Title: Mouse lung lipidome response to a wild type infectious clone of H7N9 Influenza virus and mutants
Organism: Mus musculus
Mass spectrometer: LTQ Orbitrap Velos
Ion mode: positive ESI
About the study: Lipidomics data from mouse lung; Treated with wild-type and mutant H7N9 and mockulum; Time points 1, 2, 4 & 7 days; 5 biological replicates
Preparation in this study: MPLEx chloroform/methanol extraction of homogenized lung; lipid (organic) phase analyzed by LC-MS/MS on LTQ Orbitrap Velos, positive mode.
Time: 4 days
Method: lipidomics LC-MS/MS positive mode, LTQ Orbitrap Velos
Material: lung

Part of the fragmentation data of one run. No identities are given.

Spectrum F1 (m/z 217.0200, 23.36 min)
m/z	Relative intensity
115.0421	10
147.1586	18
155.0581	57
157.1175	67
158.1083	10
173.0745	81
175.9598	70
185.0249	9
199.1587	100
200.0403	17

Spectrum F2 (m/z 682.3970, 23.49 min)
m/z	Relative intensity
165.0306	29
229.0979	4
239.0824	4
241.0618	12
297.1242	19
353.1868	100
469.1528	3
525.2156	28
581.2784	69
637.3401	40

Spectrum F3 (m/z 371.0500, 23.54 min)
m/z	Relative intensity
116.9678	15
159.0143	3
192.8967	2
195.0353	100
252.9541	2
268.9491	8
310.9961	11
329.0065	11
353.0424	4
371.0536	6

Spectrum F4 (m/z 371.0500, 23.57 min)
m/z	Relative intensity
129.0127	12
146.9624	12
194.9476	23
241.1275	12
259.0835	34
294.9276	13
310.9642	12
328.9718	100
353.0595	35
355.0501	60

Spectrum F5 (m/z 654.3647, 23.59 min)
m/z	Relative intensity
341.3903	4
469.4487	10
556.4479	4
573.6176	6
591.5583	14
596.2823	4
598.2837	5
609.5499	11
636.4885	18
637.3806	100

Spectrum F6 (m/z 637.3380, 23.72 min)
m/z	Relative intensity
165.0304	17
241.0615	7
297.1241	13
353.1864	100
393.0849	4
525.1537	6
525.2209	25
581.1987	10
581.2823	89
637.3400	85

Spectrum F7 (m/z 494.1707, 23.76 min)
m/z	Relative intensity
184.0885	13
307.1751	5
431.2727	32
434.0409	10
435.2660	5
445.1944	14
448.3646	15
449.4212	100
476.4062	59
477.3291	16

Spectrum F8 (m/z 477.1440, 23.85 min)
m/z	Relative intensity
255.1430	9
341.3402	26
417.1235	20
419.2552	8
431.3960	12
432.4135	8
435.2150	8
458.3475	25
459.4135	88
460.3136	100

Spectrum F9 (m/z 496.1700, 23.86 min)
m/z	Relative intensity
100.1116	4
104.1066	52
124.9975	2
184.0723	100
293.1847	2
302.2897	2
313.2769	2
355.3186	5
453.0923	2
478.3270	9

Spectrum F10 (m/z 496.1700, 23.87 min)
m/z	Relative intensity
104.0820	7
184.0126	28
355.3524	5
415.3933	3
433.4350	7
451.3199	16
460.4291	3
477.5377	4
478.3575	100
479.3313	14

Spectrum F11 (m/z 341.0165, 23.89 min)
m/z	Relative intensity
281.3145	45
285.2248	23
295.2417	21
296.3168	17
299.1183	26
322.2754	30
323.2449	55
324.3591	21
325.0237	100
325.9642	34

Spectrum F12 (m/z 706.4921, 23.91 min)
m/z	Relative intensity
183.9672	100
439.8977	3
521.3643	7
565.4208	9
648.4088	22
661.5507	5
662.5553	3
674.6027	4
688.4824	14
689.3926	4

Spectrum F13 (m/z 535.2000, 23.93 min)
m/z	Relative intensity
195.1597	11
405.4533	10
475.3717	18
477.3295	12
489.4025	23
490.3095	22
516.5652	23
517.4584	100
518.4286	23
527.3258	16

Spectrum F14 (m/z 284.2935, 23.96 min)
m/z	Relative intensity
166.2103	13
202.2036	5
223.0985	9
224.2071	19
238.1840	6
239.1582	98
248.3000	17
249.1956	13
266.2732	100
267.2236	57

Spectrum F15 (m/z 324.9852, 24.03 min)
m/z	Relative intensity
123.1233	7
179.2109	8
195.2186	8
265.2776	11
267.2402	7
279.2451	21
289.3519	18
306.3363	27
307.2553	100
308.2644	8

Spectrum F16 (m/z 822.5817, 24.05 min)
m/z	Relative intensity
184.0095	15
637.7069	16
650.4994	92
704.5182	100
754.7034	15
772.6233	64
786.6698	15
790.6240	47
804.5959	54
805.6562	7

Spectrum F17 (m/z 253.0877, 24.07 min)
m/z	Relative intensity
169.0896	11
193.0372	19
194.9999	61
197.1365	10
207.1913	19
211.0393	80
211.7597	6
217.1926	28
225.2637	7
235.1437	100

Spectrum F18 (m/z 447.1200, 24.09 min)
m/z	Relative intensity
149.0441	34
150.0432	7
151.0412	12
225.0429	9
341.0152	11
342.0143	8
343.0137	54
359.0264	12
360.0264	11
361.0240	100

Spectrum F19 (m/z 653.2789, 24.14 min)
m/z	Relative intensity
99.0261	7
147.1162	3
329.0961	22
352.9998	5
385.1585	4
409.0621	20
485.0930	7
541.1549	69
597.2172	100
653.2794	31

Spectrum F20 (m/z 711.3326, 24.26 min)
m/z	Relative intensity
369.2679	17
613.4009	31
635.5529	31
637.5052	17
648.3252	20
651.4689	16
653.4738	42
675.5684	21
693.4092	100
702.7817	16

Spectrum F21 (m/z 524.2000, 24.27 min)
m/z	Relative intensity
184.0094	23
307.2272	2
339.2645	5
446.2554	4
447.1089	51
461.4861	4
479.4613	5
505.3602	3
506.3659	100
507.4292	5

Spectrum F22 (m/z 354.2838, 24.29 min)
m/z	Relative intensity
103.0628	100
175.0789	78
267.0290	5
294.2621	1
296.2595	1
309.3563	5
318.3408	1
319.3855	1
336.3489	12
337.2561	32

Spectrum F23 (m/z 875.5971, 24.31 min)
m/z	Relative intensity
689.7939	15
690.7008	99
761.5613	16
814.6439	12
815.5883	16
817.6479	90
831.6538	15
839.6685	14
843.6100	18
857.6469	100

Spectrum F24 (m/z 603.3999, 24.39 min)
m/z	Relative intensity
265.3053	3
319.2863	4
341.3427	3
505.2912	3
515.4964	2
522.4103	2
543.7598	2
545.3404	100
585.5013	12
586.5442	2

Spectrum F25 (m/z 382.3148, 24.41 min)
m/z	Relative intensity
103.0242	100
175.0132	51
266.2420	8
308.2709	6
322.1913	5
324.2246	6
337.3105	17
346.3276	7
364.2585	45
365.3753	18

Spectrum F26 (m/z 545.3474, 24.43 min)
m/z	Relative intensity
413.1526	12
415.2295	11
464.3449	14
482.3380	12
485.1078	33
487.1447	21
499.3048	12
500.3239	39
527.2983	100
528.1706	24

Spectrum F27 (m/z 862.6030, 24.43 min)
m/z	Relative intensity
91.0542	6
110.0212	8
120.9655	46
124.9992	6
184.0723	95
207.9968	100
341.3003	5
652.6058	5
655.5555	5
775.5276	8

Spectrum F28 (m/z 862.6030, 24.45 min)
m/z	Relative intensity
655.7048	7
677.6166	37
721.5697	5
761.4553	14
764.7776	4
775.6573	19
817.5861	100
818.7180	4
826.6643	6
844.5659	26

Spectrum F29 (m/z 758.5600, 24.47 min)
m/z	Relative intensity
183.9647	100
280.9795	36
341.0177	8
355.1378	6
429.0077	25
503.0072	42
504.1190	9
573.5240	9
699.4917	17
740.4318	18

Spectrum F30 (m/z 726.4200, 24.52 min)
m/z	Relative intensity
181.0262	3
184.0725	15
221.2105	2
369.1810	100
447.1675	31
502.7998	2
597.2748	3
621.3007	4
653.3284	8
667.4902	4
